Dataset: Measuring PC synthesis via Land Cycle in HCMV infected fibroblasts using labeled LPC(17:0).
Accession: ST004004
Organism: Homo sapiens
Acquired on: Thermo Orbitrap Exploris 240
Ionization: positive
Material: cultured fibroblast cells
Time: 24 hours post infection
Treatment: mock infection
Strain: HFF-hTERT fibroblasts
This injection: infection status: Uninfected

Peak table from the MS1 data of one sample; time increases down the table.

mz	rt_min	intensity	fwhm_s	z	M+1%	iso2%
717.7483	13.03	7.4e4	4	1	50	-
944.8639	13.04	2.6e5	9	1	70	-
1028.9575	13.04	1.9e5	6	1	62	29
855.7778	13.05	1.3e5	7	1	77	-
1347.1584	13.05	9.4e4	19	1	82	31
949.8190	13.05	6.4e4	6	1	63	-
934.9165	13.06	2.8e5	6	1	66	24
850.8224	13.06	2.7e5	6	1	63	19
906.8484	13.07	8.9e5	7	1	72	27
990.9420	13.07	7.6e5	6	1	73	31
911.8037	13.07	2.7e5	6	1	55	23
976.9264	13.07	1.6e5	8	1	83	-
948.8943	13.07	1.2e5	8	-	-	-
748.6969	13.08	2.7e5	6	1	70	25
715.6363	13.08	7.4e4	7	1	61	-
753.6522	13.09	1.7e5	6	1	60	20
832.7908	13.10	2.7e5	6	1	64	25
876.8384	13.12	9.1e4	7	-	-	-
1066.9729	13.12	6.4e4	10	1	87	-
1018.2876	13.13	6.3e4	4	2	115	-
1002.9428	13.16	1.2e5	5	-	-	-
932.8642	13.17	6.1e5	7	1	68	-
1016.9579	13.17	5.2e5	6	1	76	26
970.8794	13.17	1.0e5	14	1	89	-
960.9328	13.17	8.4e4	6	1	89	-
922.9158	13.18	2.8e5	6	-	-	-
937.8198	13.18	1.5e5	7	1	79	34
975.9140	13.18	8.9e4	8	-	-	-
838.8221	13.20	1.9e5	5	1	76	22
843.7782	13.20	1.1e5	6	1	73	-
894.8489	13.21	2.7e5	5	1	72	27
923.9194	13.21	1.7e5	5	1	34	-
978.9424	13.22	2.7e5	6	1	76	25
858.8063	13.22	1.2e5	6	1	77	-
1373.1774	13.22	9.8e4	21	-	-	-
958.8794	13.23	3.7e5	11	1	66	-
848.8796	13.23	2.2e5	4	1	70	25
1042.9736	13.23	1.9e5	7	-	-	-
747.7591	13.23	1.6e5	4	1	56	-
774.7128	13.23	1.3e5	6	1	58	-
769.7403	13.23	1.0e5	5	1	57	-
764.7856	13.23	8.1e4	4	-	-	-
779.6674	13.23	8.1e4	5	1	53	-
765.7887	13.23	6.9e4	4	-	-	-
703.6361	13.24	6.9e4	3	1	55	-
920.8650	13.27	1.9e5	7	1	67	-
1043.9770	13.27	1.7e5	9	-	-	-
948.9323	13.27	1.7e5	8	1	75	20
864.8378	13.27	1.6e5	6	1	55	-
1004.9581	13.27	1.5e5	6	1	69	-
869.7934	13.27	8.6e4	6	1	54	-
808.7908	13.29	3.2e5	4	1	59	24
729.6520	13.29	2.9e5	5	1	58	19
724.6969	13.29	2.7e5	5	1	48	16
369.3516	13.29	2.0e5	5	1	29	-
1374.1812	13.29	9.0e4	20	-	-	-
963.8354	13.29	7.7e4	8	1	69	-
1054.7973	13.29	6.7e4	3	2	132	-
946.8797	13.32	1.8e5	9	1	72	-
1375.1901	13.32	9.9e4	18	-	-	-
1068.9903	13.32	6.4e4	11	-	-	-
1030.9736	13.33	1.3e5	7	1	67	32
936.9318	13.39	1.3e5	4	1	76	26
852.8380	13.39	1.1e5	5	1	66	-
1376.1950	13.39	7.6e4	17	-	-	-
1069.9935	13.39	7.4e4	10	1	34	-
929.7939	13.39	6.8e4	4	1	57	-
913.8194	13.40	5.0e5	5	1	64	23
750.7128	13.40	1.7e5	6	1	56	22
834.8058	13.40	1.6e5	6	1	70	22
857.7928	13.40	6.6e4	4	-	-	-
978.9422	13.41	4.1e5	5	1	63	22
950.9110	13.41	1.9e5	5	1	88	36
755.6678	13.41	1.1e5	6	1	68	24
972.8953	13.44	1.4e5	10	1	78	-
1056.9889	13.44	7.4e4	7	1	77	-
1018.9737	13.46	1.8e5	6	1	65	26
934.8798	13.47	2.4e5	9	1	71	-
776.7282	13.52	3.6e5	4	1	65	18
860.8221	13.52	3.0e5	5	1	77	24
966.8516	13.52	8.7e4	8	-	-	-
1044.9892	13.53	2.3e5	7	1	66	36
781.6834	13.53	2.2e5	5	1	64	19
965.8516	13.53	6.4e4	8	-	-	-
960.8951	13.55	4.0e5	9	1	69	-
1401.2081	13.58	1.0e5	21	1	82	-
1071.0053	13.59	1.4e5	7	1	78	32
922.8794	13.59	6.8e4	6	1	69	-
950.9476	13.59	6.4e4	4	1	50	-
876.9109	13.63	2.7e5	5	1	65	25
775.7904	13.63	1.6e5	5	1	65	19
797.7723	13.63	1.4e5	5	1	54	21
792.8172	13.63	1.1e5	5	1	75	-
922.8575	13.68	7.3e4	5	1	59	-
1059.0049	13.70	9.1e4	7	1	73	-
949.8753	13.73	7.4e4	5	-	-	-
794.7756	13.73	7.1e4	5	1	78	-
1032.9666	13.73	6.7e4	4	1	95	-
836.8219	13.74	6.9e5	4	1	68	22
752.7282	13.74	6.7e5	4	1	51	14
757.6835	13.74	6.3e5	4	1	47	13
369.3517	13.74	3.1e5	5	1	31	-
822.8067	13.74	1.2e5	5	1	63	-
974.9112	13.74	9.5e4	6	-	-	-
1403.2206	13.74	9.4e4	20	1	80	38
948.8750	13.74	6.7e4	5	-	-	-
936.8949	13.79	9.9e4	6	1	83	-
778.7438	13.81	2.1e5	4	1	55	-
862.8372	13.81	1.9e5	4	1	73	29
1020.9899	13.81	8.0e4	5	1	74	-
783.6992	13.82	1.2e5	6	1	69	-
963.9141	13.86	1.1e5	9	-	-	-
1047.0051	13.86	8.3e4	9	1	76	36
988.9258	13.90	2.4e5	8	1	62	-
1073.0206	13.90	1.8e5	5	1	66	22
850.8376	13.93	7.0e4	6	1	55	-
1014.9418	13.97	6.8e4	8	1	72	-
803.8215	14.03	2.6e5	4	1	64	22
820.8481	14.03	2.5e5	4	1	58	20
825.8031	14.03	2.2e5	5	1	58	19
890.9262	14.03	1.2e5	4	1	76	-
904.9419	14.04	5.3e5	4	1	71	25
862.8950	14.04	6.9e4	5	-	-	-
1240.3443	14.04	6.4e4	6	2	133	-
759.6997	14.12	1.1e5	4	1	62	-
838.8374	14.13	9.9e4	6	1	68	-
369.3516	14.15	2.0e5	5	1	36	-
864.8532	14.16	4.5e5	4	1	65	18
780.7595	14.16	3.9e5	4	1	72	16
785.7147	14.16	2.8e5	4	1	68	23
850.8377	14.16	6.8e4	4	1	84	-
990.9413	14.24	8.1e4	8	-	-	-
1314.3619	14.30	6.5e4	3	2	80	-
853.8348	14.40	1.5e5	4	1	60	21
831.8528	14.40	1.4e5	4	1	71	15
918.9578	14.40	8.1e4	4	-	-	-
932.9733	14.41	3.6e5	4	1	66	21
848.8797	14.41	2.0e5	4	1	47	17
1351.3730	14.45	6.7e4	3	2	106	-
1281.0521	14.51	9.4e4	5	1	108	52
866.8689	14.53	7.6e4	5	1	74	28
787.7309	14.54	6.7e4	4	1	51	-
961.0045	14.75	9.7e4	5	1	71	27
1462.9006	14.75	6.8e4	4	1	81	60
1263.1878	14.76	7.3e4	4	1	90	53
546.3597	14.93	7.7e4	20	1	36	-
441.2975	15.11	9.6e4	578	-	-	-
989.0356	15.11	8.5e4	5	1	84	-
1331.2497	15.20	1.7e5	4	1	116	43
620.4941	15.37	1.0e5	317	-	-	-
563.4285	15.52	4.2e5	579	-	-	-
728.6671	15.53	8.8e4	7	-	-	-
507.3654	15.82	7.1e4	180	-	-	-
783.7268	16.07	1.1e5	18	-	-	-
359.2048	16.50	2.1e5	587	1	14	-
497.3817	16.52	1.2e5	207	-	-	-
420.3448	16.54	6.3e4	25	-	-	-
366.3731	16.61	7.8e4	20	-	-	-
212.2009	16.64	7.4e4	466	-	-	-
674.5051	16.76	9.3e4	77	-	-	-
469.2196	16.80	1.9e5	442	-	-	-
488.3370	16.87	1.0e5	8	1	33	-
740.6763	16.87	9.3e4	30	-	-	-
684.6136	16.88	2.3e5	60	-	-	-
464.3734	16.88	1.3e5	5	-	-	-
531.2717	16.88	1.3e5	458	-	-	-
751.5621	16.88	6.3e4	4	-	-	-
393.2906	16.97	9.3e4	493	-	-	-
285.2981	17.10	3.9e5	850	-	-	-
422.2174	17.10	2.2e5	588	-	-	-
586.4525	17.10	1.4e5	434	-	-	-
712.6451	17.10	1.4e5	159	1	64	-
848.7701	17.10	9.2e4	4	-	-	-
972.8951	17.10	6.6e4	8	1	51	-
423.2139	17.11	4.9e5	528	-	-	-
471.2141	17.11	2.3e5	426	-	-	-
765.5778	17.11	1.4e5	112	1	38	-
610.4103	17.11	1.4e5	391	-	-	-
616.4631	17.11	1.3e5	475	-	-	-
700.6354	17.11	1.1e5	167	-	-	-
401.1839	17.11	1.0e5	243	-	-	-
660.4893	17.11	9.9e4	122	-	-	-
662.6082	17.11	9.1e4	153	-	-	-
560.4794	17.11	8.4e4	155	-	-	-
542.4262	17.13	1.7e5	386	-	-	-
417.1439	17.13	8.4e4	63	-	-	-
954.8487	17.13	6.2e4	8	-	-	-
424.2175	17.16	1.5e5	463	-	-	-
454.3740	17.22	9.6e4	164	1	25	-
419.2432	17.23	1.5e5	420	-	-	-
684.3224	17.23	6.8e4	112	-	-	-
409.1622	17.29	1.9e5	435	-	-	-
442.2282	17.30	3.2e5	420	-	-	-
472.2174	17.30	8.6e4	99	-	-	-
483.2717	17.39	3.3e5	476	-	-	-
405.2103	17.40	8.7e4	325	-	-	-
517.2196	17.40	8.3e4	356	-	-	-
678.3640	17.41	6.6e4	25	-	-	-
489.2247	17.42	6.7e5	471	-	-	-
381.2977	17.42	8.6e4	365	-	-	-
526.2024	17.42	7.1e4	120	-	-	-
279.1591	17.45	1.7e5	481	-	-	-
648.5255	17.45	6.7e4	256	-	-	-
464.2643	17.61	1.5e5	369	-	-	-
573.4919	17.69	6.4e4	15	-	-	-
412.1886	17.69	6.4e4	79	-	-	-
428.1761	17.71	1.1e5	330	-	-	-
490.2281	17.73	2.2e5	424	-	-	-
427.1727	17.77	3.8e5	416	-	-	-
382.1708	17.77	1.7e5	431	-	-	-
484.1555	17.78	1.5e5	235	-	-	-
377.1961	17.80	1.0e5	345	-	-	-
431.2429	17.81	6.9e4	72	-	-	-
484.2691	17.82	4.6e5	629	1	34	-
442.2947	17.82	1.3e5	277	-	-	-
376.2120	17.83	9.4e5	641	-	-	-
436.2694	17.83	8.6e5	612	-	-	-
358.2014	17.83	8.4e5	839	-	-	-
478.3891	17.83	7.5e5	181	1	30	7
381.1674	17.83	7.1e5	473	-	-	-
478.3164	17.83	6.4e5	473	1	28	-
568.3633	17.83	5.5e5	381	1	37	-
520.3632	17.83	5.1e5	394	1	38	-
418.2589	17.83	5.0e5	632	1	30	-
628.5511	17.83	4.8e5	121	1	38	9
502.3527	17.83	4.7e5	259	1	33	-
600.5199	17.83	3.9e5	163	1	32	9
656.5825	17.83	3.8e5	233	1	45	10
727.6637	17.83	3.0e5	211	-	-	-
562.4103	17.83	2.8e5	301	1	30	-
398.3629	17.83	2.7e5	394	1	31	-
520.4359	17.83	2.5e5	222	-	-	-
550.3525	17.83	2.1e5	216	1	36	-
526.3163	17.83	2.1e5	468	-	-	-
755.6955	17.83	1.9e5	111	-	-	-
672.6045	17.83	1.9e5	88	-	-	-
528.4107	17.83	1.6e5	452	-	-	-
616.5418	17.83	1.5e5	151	1	15	-
488.3007	17.83	1.5e5	275	-	-	-
685.6164	17.83	1.3e5	24	-	-	-
440.3583	17.83	1.3e5	42	-	-	-
750.5588	17.83	1.1e5	8	-	-	-
457.1364	17.83	1.1e5	159	-	-	-
554.3477	17.83	1.0e5	56	-	-	-
506.3476	17.83	9.7e4	183	-	-	-
810.7546	17.83	9.1e4	72	-	-	-
461.3093	17.83	9.1e4	111	-	-	-
532.3633	17.83	7.8e4	108	1	45	-
548.3944	17.83	7.5e4	12	-	-	-
576.4176	17.83	7.2e4	6	-	-	-
536.3368	17.83	6.8e4	9	-	-	-
548.3582	17.84	1.2e5	111	-	-	-
558.4221	17.84	8.0e4	332	-	-	-
725.3662	17.88	1.2e5	323	-	-	-
683.3191	17.90	1.4e5	354	-	-	-
400.1813	17.91	5.7e5	433	-	-	-
257.2668	17.91	5.2e5	835	-	-	-
981.8670	17.92	1.1e5	35	-	-	-
460.3058	17.93	2.8e5	391	-	-	-
527.3196	17.93	7.4e4	308	-	-	-
251.1642	17.94	1.1e5	420	-	-	-
516.3320	17.96	8.8e4	226	-	-	-
274.2740	17.97	1.1e5	456	-	-	-
380.3525	17.97	7.1e4	96	-	-	-
720.4107	17.99	6.2e4	78	-	-	-
572.4883	18.00	1.4e5	63	-	-	-
214.2165	18.00	6.9e4	103	-	-	-
437.2729	18.01	2.2e5	497	-	-	-
665.3084	18.12	7.8e4	128	-	-	-
209.1172	18.13	4.5e5	658	-	-	-
596.3583	18.13	6.2e4	77	-	-	-
377.2153	18.23	2.2e5	569	-	-	-
395.2260	18.27	2.7e5	586	-	-	-
506.3114	18.27	7.3e4	291	-	-	-
221.1172	18.27	7.0e4	226	-	-	-
210.1206	18.44	7.5e4	137	-	-	-
535.1526	18.75	8.1e4	6	-	-	-
453.2248	18.90	2.0e5	444	-	-	-
448.2694	19.01	1.3e5	470	-	-	-
467.1651	19.01	1.2e5	383	-	-	-
225.1962	19.32	8.2e4	332	-	-	-
572.4369	19.38	1.7e5	445	-	-	-
447.3468	19.50	6.5e4	65	-	-	-
521.4393	19.90	9.4e4	42	-	-	-
450.3578	20.01	2.7e5	359	-	-	-
494.4113	20.01	1.5e5	186	-	-	-
396.3321	20.02	8.0e4	222	-	-	-
498.3999	20.29	1.3e5	360	-	-	-
619.4908	20.35	2.7e5	567	-	-	-
602.4474	20.35	7.6e4	54	-	-	-
514.3950	20.47	8.2e4	329	-	-	-
474.0711	21.12	1.1e5	194	-	-	-
410.3478	21.26	7.4e4	55	-	-	-
470.3687	21.27	7.3e4	24	-	-	-
414.2701	21.28	2.1e5	585	-	-	-
536.4002	21.31	1.0e5	495	-	-	-
413.2663	21.37	7.2e5	759	-	-	-
564.4317	21.39	1.7e5	518	-	-	-
506.4203	21.57	8.3e4	13	-	-	-
357.3184	21.58	8.6e4	224	-	-	-
209.2012	21.58	8.3e4	274	-	-	-
306.2769	21.66	8.7e4	217	-	-	-
358.3681	21.68	9.9e4	405	-	-	-
535.3969	21.69	2.8e5	555	-	-	-
630.4788	21.77	1.1e5	402	-	-	-
451.3613	21.78	8.7e4	54	-	-	-
310.0087	21.80	7.6e4	108	-	-	-
435.3218	21.82	8.2e4	14	-	-	-
748.5414	21.83	6.9e4	6	-	-	-
476.3065	21.83	6.3e4	7	-	-	-
397.1414	21.84	6.9e4	70	-	-	-
363.1568	21.85	1.3e5	498	-	-	-
295.9566	21.85	1.2e5	47	-	-	-
446.2901	21.85	9.1e4	8	-	-	-
704.5157	21.85	7.6e4	82	-	-	-
520.3332	21.86	1.0e5	5	-	-	-
445.2334	21.87	2.0e5	7	1	25	-
564.3590	21.87	1.4e5	4	-	-	-
415.1520	21.87	7.3e4	11	-	-	-
505.1988	21.87	6.2e4	18	-	-	-
594.1609	21.88	2.7e5	4	1	35	-
760.5854	21.88	1.1e5	3	1	57	-
608.3855	21.88	8.4e4	6	1	26	-
786.6017	21.88	8.0e4	5	-	-	-
607.4339	21.88	6.9e4	19	-	-	-
599.1162	21.89	1.3e5	3	-	-	-
577.1347	21.89	7.7e4	4	-	-	-
420.8852	21.90	9.3e4	15	-	-	-
278.2454	21.92	1.3e5	502	1	20	-
624.8478	21.92	9.7e4	11	-	-	-
556.8603	21.92	8.3e4	13	-	-	-
488.8728	21.92	8.0e4	14	-	-	-
608.8773	21.93	1.1e5	14	1	21	-
497.3819	21.93	1.0e5	11	1	40	-
579.4025	21.93	8.6e4	17	-	-	-
760.8227	21.94	9.6e4	10	-	-	-
540.8896	21.94	9.1e4	15	-	-	-
719.8546	21.94	6.9e4	10	-	-	-
744.8524	21.94	6.7e4	11	-	-	-
692.8354	21.95	1.3e5	12	-	-	-
906.8253	21.95	8.7e4	9	-	-	-
447.9042	21.95	7.1e4	13	-	-	-
838.8388	21.96	2.0e5	9	1	15	-
362.9265	21.96	1.6e5	14	-	-	-
430.9139	21.97	4.8e5	14	1	8	-
226.9515	21.97	4.1e5	14	-	-	-
702.8641	21.97	3.3e5	10	1	13	-
634.8765	21.97	2.4e5	11	-	-	-
566.8889	21.98	2.7e5	11	1	11	-
424.8971	21.98	7.0e4	20	-	-	-
498.9014	21.99	3.0e5	12	1	10	-
770.8515	21.99	2.2e5	10	-	-	-
472.9022	22.00	7.4e4	15	-	-	-
379.1308	22.03	8.6e4	18	-	-	-
513.8429	22.58	6.8e4	3	-	-	-
350.8925	23.41	1.1e5	115	-	-	-
282.9050	23.42	1.1e5	95	-	-	-
214.9176	23.79	8.4e4	84	-	-	-
274.2740	26.48	1.0e5	11	1	21	-
485.2728	26.49	8.4e4	14	-	-	-
464.2641	26.50	6.9e4	21	1	38	-
484.2690	26.55	2.5e5	81	-	-	-
221.1172	26.55	8.7e4	26	-	-	-
295.1903	26.56	7.3e4	13	-	-	-
277.1798	26.59	7.8e4	21	-	-	-
453.2247	26.60	7.2e4	23	-	-	-
371.1628	26.60	7.2e4	13	-	-	-
209.1172	26.61	2.0e5	86	-	-	-
418.2588	26.62	3.0e5	40	1	29	-
466.2588	26.62	1.6e5	19	-	-	-
358.2013	26.63	4.8e5	84	1	24	-
478.3163	26.63	2.7e5	20	1	29	-
660.4894	26.63	1.1e5	10	1	49	-
502.3527	26.63	1.0e5	52	1	47	-
804.4887	26.63	6.7e4	7	1	59	-
558.4209	26.63	6.3e4	12	-	-	-
514.3948	26.63	6.2e4	8	-	-	-
423.2139	26.64	2.1e5	81	-	-	-
483.2716	26.64	1.5e5	14	-	-	-
526.3162	26.64	1.5e5	17	-	-	-
848.5158	26.64	7.8e4	11	1	55	-
562.4103	26.64	7.7e4	14	1	33	-
704.5156	26.64	7.5e4	14	1	47	-
616.4631	26.65	1.3e5	13	1	33	-
471.2141	26.65	1.1e5	20	1	35	-
448.2694	26.65	6.6e4	23	-	-	-
572.4367	26.66	1.4e5	17	-	-	-
760.4632	26.66	8.7e4	8	1	54	-
550.3527	26.66	7.1e4	15	-	-	-
573.8598	26.66	6.8e4	4	-	-	-
484.3844	26.67	1.1e5	18	-	-	-
531.2716	26.67	8.1e4	14	-	-	-
617.3846	26.67	6.7e4	6	2	54	-
251.1642	26.67	6.3e4	23	-	-	-
299.0617	26.68	7.3e4	23	-	-	-
528.4105	26.70	1.3e5	18	-	-	-
674.5049	26.71	9.1e4	10	1	35	-
642.3423	26.71	8.5e4	9	-	-	-
630.4787	26.73	1.2e5	12	1	29	-
504.3530	26.74	9.0e4	13	-	-	-
